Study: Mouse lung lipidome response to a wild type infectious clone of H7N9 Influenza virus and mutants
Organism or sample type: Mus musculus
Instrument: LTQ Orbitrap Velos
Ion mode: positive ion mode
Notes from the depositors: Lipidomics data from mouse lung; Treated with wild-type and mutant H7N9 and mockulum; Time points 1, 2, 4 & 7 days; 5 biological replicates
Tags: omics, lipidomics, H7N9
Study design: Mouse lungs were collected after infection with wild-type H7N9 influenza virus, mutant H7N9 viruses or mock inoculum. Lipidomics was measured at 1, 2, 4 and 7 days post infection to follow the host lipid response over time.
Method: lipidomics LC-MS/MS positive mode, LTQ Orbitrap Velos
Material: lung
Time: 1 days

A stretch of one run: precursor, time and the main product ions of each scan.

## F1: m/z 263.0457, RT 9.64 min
[246.134,55]
[245.206,999]
[244.204,56]
[235.122,106]
[219.099,66]
[217.111,44]
[207.121,77]
[205.071,77]
[204.117,75]
[203.185,139]
[175.162,107]
[165.144,118]
[163.115,82]
[161.058,67]
[151.145,56]
[150.175,50]

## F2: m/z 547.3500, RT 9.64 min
[502.268,266]
[491.149,287]
[431.220,326]
[405.315,447]
[373.053,280]
[293.298,213]
[292.232,453]
[289.057,252]
[259.094,212]
[172.934,222]
[165.090,357]
[139.857,258]
[137.893,237]
[133.085,999]
[129.046,245]
[108.063,231]
[104.074,211]

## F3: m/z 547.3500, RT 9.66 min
[538.987,239]
[538.351,892]
[531.184,72]
[530.359,999]
[529.303,561]
[515.287,80]
[502.284,653]
[489.322,44]
[488.266,101]
[487.443,249]
[471.205,56]
[449.331,51]
[362.352,187]

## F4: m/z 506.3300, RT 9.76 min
[489.301,210]
[461.219,999]
[433.239,435]
[432.236,121]
[377.177,267]
[376.175,215]
[353.188,49]

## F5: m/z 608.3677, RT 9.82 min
[591.404,590]
[590.434,999]
[589.545,84]
[580.725,70]
[574.535,75]
[573.226,72]
[563.237,626]
[561.452,106]
[552.688,361]
[550.545,117]
[548.506,90]
[545.335,241]
[533.370,106]
[528.459,70]
[521.353,91]
[510.422,239]
[509.290,95]
[423.388,203]
[364.189,119]
[363.437,84]
[283.069,100]
[245.201,144]

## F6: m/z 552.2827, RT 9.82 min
[451.163,999]
[433.152,186]
[395.100,619]
[387.193,164]
[377.089,55]
[369.185,48]
[331.129,89]
[221.084,55]

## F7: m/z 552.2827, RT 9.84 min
[535.212,261]
[534.270,134]
[507.396,90]
[496.236,457]
[489.191,55]
[479.220,302]
[454.316,59]
[451.160,999]
[445.209,53]
[371.246,76]
[223.016,42]

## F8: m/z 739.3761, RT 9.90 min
[730.026,145]
[722.283,541]
[721.145,999]
[709.229,176]
[703.682,400]
[694.352,175]
[643.333,174]
[641.509,676]
[611.011,192]
[561.586,144]
[554.414,607]
[551.172,150]
[545.408,344]
[532.364,273]
[423.287,258]
[393.407,150]
[385.071,188]
[341.234,147]
[266.189,167]
[253.193,185]
[241.066,176]
[175.194,147]

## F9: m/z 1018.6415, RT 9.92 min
[1009.212,328]
[989.156,329]
[981.127,446]
[973.838,462]
[960.620,569]
[958.461,245]
[933.896,870]
[908.679,238]
[896.436,238]
[879.614,322]
[878.590,999]
[871.333,594]
[850.323,658]
[733.214,247]
[698.305,534]
[647.270,359]
[646.449,261]
[643.413,350]
[591.547,363]
[532.196,742]
[531.282,833]
[461.242,546]

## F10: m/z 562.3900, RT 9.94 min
[545.369,127]
[544.363,192]
[517.271,999]
[516.606,45]
[503.418,81]
[502.401,66]
[499.286,167]
[488.377,57]
[487.383,446]
[481.313,49]
[464.322,112]
[461.509,44]
[449.192,43]
[433.277,101]
[431.216,93]

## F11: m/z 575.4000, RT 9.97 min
[566.556,139]
[559.236,67]
[558.193,282]
[557.290,570]
[533.466,57]
[530.927,107]
[530.229,999]
[528.852,54]
[519.172,122]
[517.443,177]
[516.051,70]
[515.150,89]
[512.468,117]
[511.673,112]
[501.326,123]
[488.428,335]
[487.399,157]
[477.392,116]
[407.139,71]
[387.312,125]
[319.301,82]
[177.225,55]

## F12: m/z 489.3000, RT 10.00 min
[433.240,163]
[432.236,40]
[377.177,999]
[376.174,679]
[375.170,111]
[321.114,135]
[320.112,149]

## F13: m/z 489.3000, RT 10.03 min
[433.292,999]
[432.300,270]
[377.190,121]
[376.217,68]

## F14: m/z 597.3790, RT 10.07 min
[588.876,163]
[580.351,448]
[579.452,999]
[570.251,144]
[553.532,371]
[552.374,825]
[541.277,813]
[540.213,157]
[539.376,410]
[537.496,167]
[534.337,221]
[533.387,191]
[511.589,141]
[509.364,369]
[499.369,290]
[465.348,201]
[456.973,198]
[404.219,142]
[379.177,154]
[356.135,245]
[347.228,169]
[337.241,210]

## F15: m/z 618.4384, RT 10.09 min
[601.386,201]
[600.386,316]
[574.740,53]
[573.365,999]
[562.376,93]
[560.392,598]
[559.275,126]
[555.336,70]
[546.395,133]
[545.352,75]
[537.572,64]
[531.358,89]
[521.448,57]
[520.362,67]
[519.455,96]
[513.316,58]
[488.211,76]
[485.545,73]
[451.534,69]
[447.398,91]
[291.294,107]
[132.033,125]

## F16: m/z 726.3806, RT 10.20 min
[724.515,349]
[708.452,999]
[707.703,212]
[691.654,201]
[688.581,246]
[682.790,684]
[681.333,474]
[673.506,272]
[668.403,691]
[666.127,243]
[664.646,312]
[663.531,258]
[641.345,326]
[639.413,665]
[628.656,643]
[596.476,398]
[591.529,220]
[577.213,276]
[541.419,652]
[532.253,313]
[531.082,330]
[240.225,221]

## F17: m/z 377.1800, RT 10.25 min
[377.177,773]
[321.114,999]
[320.112,380]
[265.051,293]
[264.049,236]
[263.046,81]

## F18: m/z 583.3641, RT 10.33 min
[575.248,207]
[566.449,218]
[565.378,358]
[551.551,60]
[546.748,105]
[538.382,367]
[537.640,128]
[536.346,126]
[527.244,241]
[526.385,141]
[525.247,568]
[523.009,162]
[520.469,170]
[497.714,59]
[483.239,129]
[482.145,999]
[481.267,318]
[440.402,161]
[427.299,58]
[375.066,82]
[339.264,107]
[279.139,95]

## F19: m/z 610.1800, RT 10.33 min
[425.324,46]
[418.994,72]
[415.035,100]
[400.983,103]
[355.069,999]
[344.975,42]
[299.061,204]
[285.009,290]
[281.050,150]
[239.094,137]
[221.083,251]
[149.044,172]

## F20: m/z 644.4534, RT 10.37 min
[627.481,999]
[626.395,256]
[608.501,51]
[601.770,91]
[600.592,64]
[599.359,152]
[586.574,135]
[584.543,67]
[583.462,68]
[581.421,234]
[563.627,160]
[547.335,69]
[530.288,62]
[487.416,177]
[465.263,75]
[463.454,75]
[459.394,190]
[451.407,62]
[431.284,61]
[360.961,52]
[158.126,124]
[157.075,51]

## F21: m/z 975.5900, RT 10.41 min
[966.763,129]
[931.528,151]
[927.867,114]
[891.361,137]
[887.221,202]
[858.506,135]
[824.939,151]
[762.199,192]
[729.283,121]
[679.388,117]
[670.959,140]
[606.306,142]
[489.298,999]
[488.316,859]
[487.277,603]
[467.171,131]
[432.305,645]
[431.305,705]
[377.245,363]
[376.197,239]
[375.181,581]
[311.204,128]

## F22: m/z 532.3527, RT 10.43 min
[532.353,53]
[487.295,276]
[431.233,793]
[375.171,999]
[319.109,42]

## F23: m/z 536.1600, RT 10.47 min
[434.241,55]
[415.035,340]
[378.179,100]
[377.176,88]
[359.028,146]
[344.975,292]
[341.016,92]
[326.964,58]
[299.061,999]
[281.050,786]
[239.094,49]
[225.042,57]
[223.062,98]
[221.083,107]
[167.055,125]
[149.044,670]

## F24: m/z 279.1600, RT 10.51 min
[261.208,477]
[251.305,49]
[243.131,127]
[233.253,40]
[223.171,46]
[204.986,999]
[167.037,60]
[165.151,72]
[163.199,56]
[149.033,278]

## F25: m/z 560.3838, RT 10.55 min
[543.305,795]
[542.434,750]
[517.189,161]
[515.474,999]
[502.207,175]
[500.326,294]
[497.192,616]
[492.721,239]
[487.264,156]
[479.244,217]
[463.513,139]
[431.259,142]
[430.001,158]
[403.188,255]
[332.249,129]
[323.250,141]
[318.766,157]
[257.012,130]
[221.996,359]
[211.181,130]
[179.119,157]
[137.011,126]

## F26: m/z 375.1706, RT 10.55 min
[375.171,520]
[319.108,999]
[263.046,497]

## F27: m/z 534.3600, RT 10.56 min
[534.358,241]
[492.879,129]
[489.302,705]
[488.300,101]
[475.871,42]
[474.869,298]
[433.239,999]
[432.236,394]
[377.177,529]
[376.174,388]
[375.172,78]
[347.923,82]
[322.912,54]
[195.002,109]

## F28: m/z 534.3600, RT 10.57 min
[489.325,999]
[488.383,171]
[433.256,182]
[432.301,85]

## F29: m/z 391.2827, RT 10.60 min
[373.209,77]
[279.131,999]
[261.094,192]
[167.000,172]
[148.977,872]
[113.082,302]

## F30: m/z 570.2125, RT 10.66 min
[553.384,999]
[552.307,843]
[525.399,197]
[510.086,51]
[507.509,128]
[497.190,70]
[465.276,124]
[449.136,438]
[385.291,689]
[311.244,86]
[293.257,69]

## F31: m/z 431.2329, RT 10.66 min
[375.171,197]
[361.025,101]
[343.015,60]
[319.108,145]
[210.949,104]
[208.952,229]
[149.044,49]
[98.984,999]

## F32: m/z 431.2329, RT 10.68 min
[413.362,114]
[386.315,55]
[375.874,66]
[375.204,999]
[343.019,114]
[320.920,395]
[318.990,229]
[208.999,58]

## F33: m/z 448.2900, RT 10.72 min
[403.223,999]
[393.077,204]
[329.176,120]

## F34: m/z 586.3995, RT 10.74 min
[569.467,999]
[568.443,242]
[551.431,74]
[541.263,148]
[528.546,56]
[523.382,241]
[505.412,61]
[495.342,56]
[487.237,97]
[482.288,77]
[481.226,44]
[458.241,44]
[435.306,225]
[411.208,46]
[339.309,47]
[245.275,95]
[201.158,135]

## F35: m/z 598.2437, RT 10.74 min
[590.204,43]
[474.454,44]
[456.212,44]
[450.150,999]
[449.146,402]
[394.088,758]
[393.085,635]
[334.916,58]
[320.725,50]
[174.823,40]
[144.098,44]
[135.969,43]
[118.058,45]

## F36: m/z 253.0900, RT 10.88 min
[235.142,999]
[217.135,169]
[211.054,369]
[207.117,146]
[195.002,228]
[193.191,88]
[137.082,99]

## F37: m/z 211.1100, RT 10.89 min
[211.107,999]
[193.158,316]
[193.121,476]
[193.087,165]
[193.021,139]
[187.977,253]
[176.961,120]
[175.112,213]
[169.966,162]
[165.163,301]
[165.125,166]
[151.122,165]
[151.111,406]
[151.086,179]
[147.116,141]
[132.962,197]
[123.116,327]
[123.079,233]
[109.101,294]
[95.085,197]
[91.054,165]

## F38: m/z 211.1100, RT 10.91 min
[193.121,999]
[183.155,133]
[175.132,156]
[169.075,134]
[165.117,197]
[151.064,128]
[147.126,205]
[123.079,88]
[109.067,44]

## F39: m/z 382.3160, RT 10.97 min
[365.303,233]
[364.257,481]
[346.737,76]
[337.230,453]
[325.342,45]
[319.258,66]
[308.218,46]
[305.319,52]
[175.133,537]
[103.097,999]

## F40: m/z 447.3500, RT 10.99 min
[431.117,999]
[430.205,119]
[429.219,269]
[411.240,41]
[391.228,83]
[390.131,52]
[387.258,80]
[385.112,46]
[384.262,70]
[349.279,47]
[307.221,373]
[289.112,887]
[167.085,41]
[141.087,665]

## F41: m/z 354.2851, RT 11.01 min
[337.284,368]
[336.361,97]
[309.259,56]
[175.054,751]
[103.040,999]

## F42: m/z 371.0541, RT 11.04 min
[355.137,999]
[354.242,72]
[353.193,284]
[328.996,582]
[326.307,88]
[325.229,65]
[311.196,210]
[283.155,63]
[268.282,162]
[259.141,551]
[241.122,174]
[195.034,177]
[147.041,172]
[129.087,159]

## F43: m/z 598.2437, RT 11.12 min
[553.137,188]
[494.147,269]
[449.100,999]

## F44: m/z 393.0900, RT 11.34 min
[375.301,361]
[357.321,74]
[351.257,78]
[348.286,50]
[347.329,129]
[337.005,999]
[334.885,97]
[333.177,62]
[330.227,133]
[312.031,79]
[305.238,61]
[296.247,48]
[281.232,114]
[280.213,120]
[268.245,41]
[239.227,262]
[154.961,494]
[150.982,65]
[149.074,47]

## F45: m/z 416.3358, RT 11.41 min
[416.330,999]
[399.254,54]
[398.238,59]
[371.174,259]
[358.227,37]
[357.264,586]
[353.212,138]
[339.236,395]
[335.287,28]
[297.273,37]
[283.175,52]
[269.185,49]
[255.228,93]
[237.181,240]
[219.155,106]
[145.023,269]
[85.082,47]

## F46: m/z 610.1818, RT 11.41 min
[425.324,42]
[418.994,63]
[415.035,94]
[400.984,108]
[355.069,999]
[344.975,48]
[299.061,195]
[285.009,306]
[281.050,155]
[266.998,47]
[239.094,127]
[221.083,288]
[167.055,40]
[149.044,169]

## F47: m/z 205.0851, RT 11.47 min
[188.162,228]
[187.170,599]
[177.181,156]
[169.090,78]
[164.028,999]
[162.991,320]
[149.119,113]
[146.982,418]
[145.148,321]
[127.089,43]
[121.074,59]
[117.097,82]
[95.059,52]
[83.048,149]

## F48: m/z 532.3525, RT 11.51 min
[532.353,48]
[487.295,296]
[431.233,820]
[375.171,999]
[319.108,45]

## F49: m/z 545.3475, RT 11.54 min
[528.371,589]
[527.277,662]
[514.409,184]
[500.399,999]
[499.372,293]
[487.022,401]
[485.339,405]
[482.525,556]
[472.272,203]
[471.207,202]
[464.455,172]
[457.359,356]
[447.286,640]
[421.405,241]
[391.132,241]
[311.113,332]
[284.277,137]
[283.191,200]
[246.156,172]
[200.203,170]
[183.985,248]
[158.924,229]

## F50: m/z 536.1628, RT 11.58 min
[415.035,486]
[359.028,162]
[344.975,239]
[341.017,98]
[326.964,58]
[299.061,999]
[281.050,770]
[239.094,61]
[223.062,104]
[221.084,131]
[167.055,133]
[149.044,568]

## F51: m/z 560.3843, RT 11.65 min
[552.042,184]
[543.425,371]
[542.496,286]
[516.563,82]
[515.312,999]
[500.126,63]
[497.417,179]
[487.235,92]
[486.117,59]
[462.273,60]
[459.251,185]
[455.399,51]
[450.382,53]
[403.352,163]
[321.308,49]
[277.283,56]
[222.017,88]

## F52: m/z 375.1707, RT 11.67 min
[375.171,506]
[319.108,999]
[263.046,489]

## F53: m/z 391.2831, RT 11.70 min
[373.346,50]
[279.088,999]
[261.003,203]
[167.037,185]
[148.967,934]
[113.056,310]

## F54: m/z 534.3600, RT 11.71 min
[534.359,248]
[492.881,116]
[489.302,716]
[488.300,108]
[474.869,250]
[433.238,999]
[432.236,393]
[431.231,45]
[415.857,51]
[377.177,488]
[376.174,425]
[375.173,77]
[347.921,60]
[222.012,67]
[195.002,47]

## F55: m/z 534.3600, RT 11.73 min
[489.301,999]
[488.371,339]
[433.245,199]
[432.234,112]

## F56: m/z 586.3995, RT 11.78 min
[569.582,197]
[568.481,100]
[545.202,50]
[541.212,76]
[526.342,141]
[525.442,41]
[523.437,121]
[487.334,999]
[431.356,104]

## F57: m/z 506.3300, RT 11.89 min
[489.302,569]
[433.239,999]
[432.237,238]
[377.176,571]
[376.174,341]
[375.169,104]
[300.835,43]
[293.292,44]
[263.038,53]

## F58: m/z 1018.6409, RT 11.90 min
[1018.647,550]
[1001.039,79]
[933.372,45]
[888.775,52]
[776.372,71]
[747.953,57]
[626.275,42]
[533.171,108]
[532.275,999]
[531.269,864]

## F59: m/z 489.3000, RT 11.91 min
[433.240,85]
[377.177,999]
[376.174,589]
[375.178,60]
[321.114,188]
[320.111,194]
[319.110,61]

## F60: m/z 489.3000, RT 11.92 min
[433.903,59]
[433.246,999]
[432.314,321]
[377.181,123]
[376.192,71]

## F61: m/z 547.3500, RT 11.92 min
[492.578,342]
[387.224,335]
[376.174,999]
[375.167,627]
[288.191,371]
[180.842,393]
[177.030,723]
[133.086,591]
[125.893,354]
[121.064,672]
[102.067,354]
[94.959,300]

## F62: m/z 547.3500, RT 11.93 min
[538.884,260]
[538.202,999]
[530.365,343]
[529.306,205]
[502.322,324]
[488.382,130]
[487.256,218]
[475.311,191]

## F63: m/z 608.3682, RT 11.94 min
[591.423,673]
[590.395,860]
[589.759,171]
[565.360,142]
[563.362,301]
[562.373,179]
[551.923,533]
[550.379,165]
[545.306,273]
[534.263,179]
[533.329,354]
[510.427,999]
[508.455,151]
[507.330,161]
[504.193,158]
[494.359,159]
[492.378,189]
[478.482,158]
[476.347,156]
[423.346,286]
[267.187,162]
[184.027,197]
